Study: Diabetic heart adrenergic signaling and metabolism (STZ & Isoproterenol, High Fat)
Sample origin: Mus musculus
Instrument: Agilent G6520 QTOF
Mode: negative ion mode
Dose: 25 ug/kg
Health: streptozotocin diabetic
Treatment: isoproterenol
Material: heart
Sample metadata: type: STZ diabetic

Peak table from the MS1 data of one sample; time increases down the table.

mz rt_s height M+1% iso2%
721.455 2010 1.5e3 - -
786.522 2010 1.1e3 - -
770.540 2011 1.9e3 - -
818.548 2011 1.1e3 - -
684.570 2011 9.5e2 - -
781.489 2011 8.1e2 - -
841.529 2013 8.7e2 - -
866.535 2014 2.1e3 52 -
785.558 2014 2.0e3 - -
702.475 2015 1.1e3 - -
878.554 2015 8.6e2 - -
682.559 2016 1.1e3 50 -
110.995 2016 8.0e2 - -
864.544 2017 1.8e3 52 -
727.515 2017 1.8e3 - -
804.553 2017 1.1e3 - -
232.914 2017 9.2e2 - -
700.498 2019 1.4e3 - -
758.484 2019 1.1e3 64 -
824.530 2019 1.0e3 - -
256.224 2021 1.3e3 - -
842.519 2021 1.2e3 - -
257.912 2021 8.9e2 - -
812.515 2022 3.3e3 - -
247.033 2022 1.4e3 - -
728.529 2022 8.1e2 - -
909.576 2022 8.0e2 - -
849.565 2023 1.0e3 - -
802.547 2023 8.7e2 - -
906.589 2023 8.0e2 - -
519.091 2024 9.4e2 54 66
519.095 2027 9.4e2 54 -
813.519 2029 1.9e3 - -
701.472 2030 2.2e3 - -
863.538 2030 1.5e3 - -
197.797 2030 8.2e2 - -
703.471 2032 1.1e3 - -
316.867 2032 8.2e2 - -
289.046 2033 1.2e3 - -
391.273 2033 8.9e2 - -
702.479 2034 1.2e3 - -
430.960 2034 8.0e2 - -
842.525 2035 1.2e3 - -
882.557 2035 1.0e3 59 -
849.575 2037 9.6e2 - -
684.573 2038 1.3e3 - -
804.547 2038 1.1e3 - -
700.511 2038 1.0e3 - -
654.513 2039 2.5e3 - -
681.554 2039 1.0e3 - -
233.031 2039 8.0e2 - -
592.341 2040 8.1e2 - -
908.572 2041 1.3e3 - -
777.530 2041 8.6e2 - -
871.577 2043 1.2e3 - -
751.507 2044 8.3e2 - -
882.549 2045 1.0e3 - -
233.017 2046 8.4e2 - -
325.016 2047 8.4e2 - -
848.545 2051 1.9e3 - -
795.542 2052 9.7e2 - -
422.212 2053 9.6e2 - -
655.531 2056 1.4e3 - -
657.549 2056 1.4e3 - -
197.797 2056 9.2e2 - -
275.094 2057 8.0e2 - -
727.527 2060 9.6e2 - -
654.502 2061 2.8e3 - -
834.526 2063 8.9e2 - -
465.106 2064 1.2e3 - -
840.534 2066 8.3e2 - -
233.034 2067 9.4e2 - -
700.521 2068 1.2e3 - -
822.552 2069 1.0e3 - -
289.048 2069 8.1e2 - -
177.031 2069 8.0e2 - -
848.473 2070 2.1e3 - -
654.512 2071 3.3e3 - -
848.513 2071 1.9e3 - -
813.512 2071 1.1e3 - -
700.529 2072 1.1e3 - -
327.217 2073 8.6e2 - -
816.523 2074 1.0e3 - -
681.554 2075 1.2e3 - -
848.494 2076 2.2e3 - -
849.479 2078 1.1e3 - -
232.990 2078 9.8e2 - -
592.846 2078 8.1e2 - -
873.573 2079 1.1e3 - -
465.113 2080 1.0e3 - -
850.482 2082 1.1e3 - -
808.537 2084 8.5e2 - -
136.928 2091 9.9e2 - -
422.214 2091 9.7e2 - -
